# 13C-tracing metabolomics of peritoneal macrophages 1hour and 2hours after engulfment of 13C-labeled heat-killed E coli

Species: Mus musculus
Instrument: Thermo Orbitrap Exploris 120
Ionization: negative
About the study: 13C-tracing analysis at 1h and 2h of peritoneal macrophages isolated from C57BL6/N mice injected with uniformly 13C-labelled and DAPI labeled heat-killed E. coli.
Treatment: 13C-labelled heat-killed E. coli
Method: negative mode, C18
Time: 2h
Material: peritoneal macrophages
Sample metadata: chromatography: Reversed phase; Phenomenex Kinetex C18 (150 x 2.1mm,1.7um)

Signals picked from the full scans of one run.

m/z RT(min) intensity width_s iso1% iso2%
815.487 2.20 3.0e5 2 - -
93.824 2.20 2.1e5 2 - -
613.400 2.20 1.9e5 6 - -
138.890 2.20 1.0e5 2 - -
509.261 2.20 5.7e5 14 42 -
375.278 2.20 4.9e5 9 - -
343.267 2.20 3.1e5 7 - -
345.283 2.20 3.1e5 15 - -
285.083 2.20 2.1e5 5 - -
443.178 2.20 2.0e5 2 - -
343.228 2.20 1.9e5 3 - -
385.154 2.20 1.8e5 9 - -
545.264 2.20 1.8e5 3 - -
408.269 2.21 5.5e5 8 - -
486.352 2.21 5.1e5 2 - -
403.325 2.21 4.9e5 17 - -
412.173 2.21 4.6e5 5 - -
363.185 2.21 4.3e5 9 - -
457.211 2.21 4.3e5 7 - -
389.283 2.21 3.6e5 2 - -
551.363 2.21 3.0e5 9 - -
528.274 2.21 2.4e5 1 - -
678.451 2.21 2.3e5 5 - -
363.274 2.21 2.0e5 9 - -
97.579 2.21 2.0e5 18 - -
381.241 2.21 2.0e5 8 - -
123.902 2.21 1.8e5 6 - -
91.305 2.21 1.7e5 2 - -
219.088 2.21 1.5e5 4 - -
570.331 2.21 1.3e5 2 - -
611.384 2.21 6.5e5 11 - -
547.422 2.21 5.6e5 8 38 -
868.512 2.21 4.9e5 1 - -
597.368 2.21 4.8e5 12 - -
534.354 2.21 4.2e5 13 - -
330.292 2.21 3.0e5 11 - -
593.390 2.21 3.0e5 4 - -
96.168 2.21 3.0e5 1 - -
484.345 2.21 2.9e5 2 - -
483.342 2.21 2.7e5 2 - -
354.204 2.21 2.5e5 8 - -
821.546 2.21 1.9e5 9 - -
779.590 2.22 5.3e5 6 76 -
739.534 2.22 3.5e5 4 - -
816.576 2.22 3.2e5 9 - -
561.438 2.22 3.2e5 4 - -
613.560 2.22 3.1e5 10 - -
93.824 2.22 2.3e5 6 - -
339.236 2.22 2.2e5 15 - -
472.258 2.22 1.5e5 2 - -
847.646 2.22 1.5e5 2 - -
402.140 2.22 1.2e5 2 - -
387.294 2.22 3.4e5 8 - -
869.610 2.22 3.0e5 11 - -
641.572 2.22 2.9e5 2 - -
461.349 2.22 2.8e5 9 - -
331.284 2.22 2.6e5 11 - -
578.347 2.22 2.4e5 2 - -
485.349 2.22 1.7e5 1 - -
239.165 2.22 1.6e5 3 - -
844.607 2.23 4.7e5 16 - -
521.387 2.23 4.6e5 11 - -
392.292 2.23 2.8e5 2 - -
256.236 2.23 2.6e5 12 - -
481.115 2.23 1.8e5 2 - -
536.406 2.23 3.9e5 5 - -
654.360 2.23 3.8e5 8 - -
93.501 2.23 3.4e5 1 - -
76.300 2.23 1.5e5 8 - -
749.532 2.23 1.3e5 2 - -
347.262 2.23 6.5e5 17 - -
677.449 2.23 4.3e5 11 - -
405.286 2.23 3.6e5 10 - -
602.447 2.23 3.0e5 1 - -
612.387 2.23 2.6e5 7 - -
540.328 2.23 1.9e5 3 - -
758.498 2.24 6.1e5 6 56 -
819.595 2.24 6.1e5 18 37 -
905.519 2.24 5.6e5 2 - -
790.552 2.24 4.1e5 4 - -
769.534 2.24 2.4e5 6 - -
773.634 2.24 2.3e5 8 55 -
348.203 2.24 2.2e5 8 - -
509.375 2.24 2.1e5 4 - -
864.575 2.24 1.9e5 2 - -
425.176 2.24 1.7e5 4 - -
806.498 2.24 1.6e5 1 - -
503.162 2.24 1.5e5 4 - -
90.059 2.24 4.6e5 6 - -
783.501 2.24 3.3e5 6 - -
814.559 2.24 2.9e5 7 - -
452.294 2.24 2.7e5 4 - -
411.234 2.24 2.7e5 13 - -
160.038 2.24 2.3e5 2 - -
427.190 2.24 2.2e5 7 - -
83.025 2.24 1.9e5 4 - -
90.171 2.24 1.9e5 9 - -
586.532 2.24 1.8e5 2 - -
569.282 2.24 1.8e5 4 - -
289.166 2.24 1.5e5 2 - -
308.198 2.25 3.9e5 9 - -
375.281 2.25 3.0e5 2 - -
855.503 2.25 2.4e5 2 - -
372.294 2.25 2.2e5 13 - -
129.056 2.25 1.9e5 12 - -
80.917 2.25 6.5e5 59 - -
794.571 2.25 5.2e5 15 - -
539.326 2.25 4.6e5 7 - -
375.309 2.25 3.2e5 1 - -
820.561 2.25 2.3e5 6 74 -
726.544 2.25 2.1e5 4 - -
804.611 2.25 1.8e5 3 - -
341.270 2.26 4.0e5 2 - -
585.528 2.26 3.9e5 8 - -
197.155 2.26 3.1e5 4 - -
221.155 2.26 3.0e5 2 - -
96.391 2.26 2.6e5 3 - -
241.073 2.27 2.5e5 3 - -
389.254 2.27 2.2e5 11 - -
439.256 2.27 1.8e5 1 - -
343.181 2.27 1.7e5 4 - -
392.292 2.27 1.7e5 1 - -
433.167 2.27 5.5e5 6 - -
613.033 2.27 3.4e5 2 - -
297.280 2.27 3.4e5 3 - -
378.301 2.27 2.6e5 10 - -
470.286 2.27 2.1e5 8 - -
868.607 2.28 5.3e5 10 - -
88.167 2.28 4.5e5 1 - -
491.360 2.28 4.3e5 2 - -
312.172 2.28 4.1e5 4 - -
527.254 2.28 3.5e5 15 - -
415.211 2.28 3.3e5 3 - -
805.503 2.28 3.0e5 1 67 -
455.268 2.28 2.5e5 3 - -
389.339 2.28 2.4e5 7 - -
785.670 2.28 1.9e5 12 - -
390.294 2.28 1.9e5 6 - -
564.250 2.28 1.7e5 4 - -
755.528 2.28 1.6e5 2 - -
299.259 2.28 1.6e5 2 - -
845.635 2.28 1.2e5 1 - -
723.479 2.28 4.8e5 3 - -
365.250 2.28 3.5e5 2 - -
863.564 2.28 2.5e5 3 - -
700.988 2.28 2.4e5 4 - -
281.249 2.28 1.8e5 3 - -
692.972 2.28 1.6e5 4 - -
888.565 2.28 1.6e5 3 - -
847.646 2.28 1.4e5 3 - -
132.868 2.28 1.3e5 1 - -
421.157 2.28 1.2e5 1 - -
379.244 2.28 6.0e5 16 - -
784.513 2.28 5.1e5 6 - -
687.980 2.28 4.2e5 2 - -
808.513 2.28 4.1e5 3 52 -
712.987 2.28 3.8e5 2 - -
251.096 2.28 3.4e5 4 - -
795.551 2.28 3.0e5 9 - -
748.526 2.28 2.5e5 9 - -
710.973 2.28 2.1e5 2 - -
309.174 2.28 2.1e5 4 - -
913.581 2.28 1.9e5 2 - -
776.560 2.28 1.7e5 5 - -
413.231 2.28 1.7e5 3 - -
782.498 2.29 5.7e5 6 - -
822.560 2.29 4.4e5 1 - -
375.309 2.29 3.1e5 5 - -
93.725 2.29 2.7e5 2 - -
369.267 2.29 2.2e5 6 - -
233.155 2.29 2.2e5 1 - -
444.262 2.29 2.1e5 6 - -
493.188 2.29 2.1e5 4 - -
371.138 2.29 1.1e5 2 - -
285.244 2.29 2.6e5 4 - -
72.993 2.29 1.8e5 3 - -
96.615 2.30 5.2e5 1 - -
383.257 2.30 3.6e5 8 - -
692.471 2.30 3.1e5 16 - -
413.084 2.30 2.6e5 2 - -
736.505 2.30 1.6e5 4 - -
535.348 2.30 1.6e5 3 - -
492.193 2.30 1.4e5 5 - -
348.203 2.30 1.4e5 2 - -
699.477 2.30 4.5e5 8 - -
85.501 2.30 4.3e5 1 - -
744.555 2.30 3.5e5 10 - -
618.485 2.30 3.4e5 4 - -
65.014 2.30 2.9e5 10 - -
528.310 2.30 2.2e5 3 - -
854.591 2.30 2.1e5 2 - -
91.317 2.30 1.7e5 4 - -
84.502 2.30 1.4e5 4 - -
367.245 2.31 2.6e5 8 - -
545.238 2.31 1.3e5 2 - -
473.349 2.31 4.9e5 3 - -
452.278 2.31 4.3e5 3 - -
705.981 2.31 2.5e5 15 - -
514.359 2.31 1.5e5 4 - -
389.351 2.31 1.5e5 3 - -
